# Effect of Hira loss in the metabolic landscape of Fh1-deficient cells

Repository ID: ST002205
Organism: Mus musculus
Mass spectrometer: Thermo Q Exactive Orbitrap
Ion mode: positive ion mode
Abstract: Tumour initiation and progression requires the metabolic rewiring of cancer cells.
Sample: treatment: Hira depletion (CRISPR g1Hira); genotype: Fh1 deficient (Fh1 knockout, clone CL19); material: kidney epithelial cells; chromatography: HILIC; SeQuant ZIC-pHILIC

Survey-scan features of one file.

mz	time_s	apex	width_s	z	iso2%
91.054	998	3.2e5	23	-	-
201.110	998	2.3e5	7	-	-
226.904	999	8.1e5	16	-	-
296.051	999	7.8e5	13	-	-
208.001	999	4.3e5	18	-	-
204.922	999	3.5e5	8	-	-
166.975	1000	1.6e6	17	-	-
104.008	1000	1.2e6	5	-	-
252.025	1000	1.2e6	15	-	-
157.083	1000	1.1e6	23	-	-
147.998	1000	9.3e5	17	-	-
186.912	1000	8.0e5	14	-	-
186.957	1000	5.8e5	17	-	-
136.087	1000	5.0e5	13	-	-
128.969	1000	4.1e5	6	-	-
257.136	1000	3.6e5	16	-	-
199.094	1000	3.2e5	6	-	-
104.992	1000	3.1e5	5	-	-
317.997	1000	2.7e5	14	-	-
84.064	1000	2.4e5	5	-	-
84.963	1000	1.9e5	15	-	-
185.115	1002	1.1e6	18	-	-
266.897	1002	6.7e5	11	-	-
128.963	1002	6.5e5	16	-	-
168.938	1002	6.3e5	10	-	-
448.850	1002	4.6e5	13	-	-
248.931	1002	3.8e5	11	-	-
128.915	1002	2.9e5	14	-	-
761.795	1002	2.3e5	10	-	-
844.774	1003	1.3e6	11	-	-
128.945	1003	8.2e5	11	-	-
234.908	1003	8.0e5	14	-	-
168.940	1003	5.0e5	5	-	-
709.783	1003	4.6e5	9	-	-
488.842	1003	3.4e5	13	-	-
70.315	1003	3.4e5	6	-	-
889.744	1003	3.2e5	6	-	-
254.932	1003	3.1e5	13	-	-
644.340	1003	3.0e5	7	-	-
805.761	1003	2.8e5	8	-	-
758.820	1004	1.8e6	13	-	-
674.838	1004	1.6e6	13	-	-
169.949	1004	1.2e6	17	-	-
253.059	1004	1.2e6	15	-	-
601.847	1004	9.4e5	14	-	-
705.837	1004	7.4e5	11	-	-
168.939	1004	7.0e5	17	-	-
274.894	1004	6.8e5	13	-	-
621.856	1004	6.4e5	5	-	-
142.967	1004	4.9e5	13	-	-
865.285	1004	4.9e5	9	-	-
801.313	1004	4.2e5	13	-	-
823.294	1004	3.9e5	6	-	-
579.865	1004	3.7e5	11	-	-
87.977	1004	3.2e5	13	-	-
675.338	1004	3.1e5	8	-	-
171.099	1004	3.1e5	15	-	-
236.933	1004	2.9e5	13	-	-
782.774	1005	1.8e6	14	1	-
169.980	1005	1.6e6	16	-	-
309.203	1005	1.5e6	24	-	-
128.960	1005	1.5e6	18	-	-
895.784	1005	1.2e6	11	-	-
833.783	1005	1.1e6	9	-	-
234.905	1005	8.7e5	17	-	-
348.990	1005	8.2e5	24	-	-
350.987	1005	8.1e5	20	-	-
170.950	1005	8.0e5	18	-	-
667.792	1005	7.5e5	8	-	-
634.819	1005	6.7e5	11	-	-
802.783	1005	6.4e5	9	-	-
603.819	1005	6.0e5	9	-	-
718.800	1005	6.0e5	14	-	-
656.801	1005	5.9e5	9	-	-
583.809	1005	5.1e5	9	-	-
728.321	1005	5.1e5	8	2	-
831.811	1005	4.5e5	14	-	-
855.765	1005	4.4e5	10	-	-
227.125	1005	4.4e5	16	-	-
686.330	1005	3.9e5	7	-	-
885.295	1005	3.9e5	9	-	-
770.312	1005	3.9e5	11	2	-
559.856	1005	3.3e5	10	-	-
815.747	1005	3.0e5	9	-	-
72.758	1005	2.9e5	8	-	-
360.896	1005	2.7e5	8	-	-
853.793	1006	2.2e6	9	-	-
727.820	1006	2.1e6	13	1	-
102.974	1006	1.8e6	15	-	-
780.802	1006	1.7e6	10	1	-
643.837	1006	1.5e6	9	-	-
696.819	1006	1.5e6	10	-	-
742.756	1006	1.2e6	11	-	-
698.765	1006	1.1e6	10	-	-
749.801	1006	9.9e5	11	-	-
623.829	1006	7.8e5	11	-	-
875.775	1006	6.7e5	11	-	-
762.764	1006	4.9e5	7	-	-
759.321	1006	4.8e5	8	2	-
302.905	1006	4.8e5	11	-	-
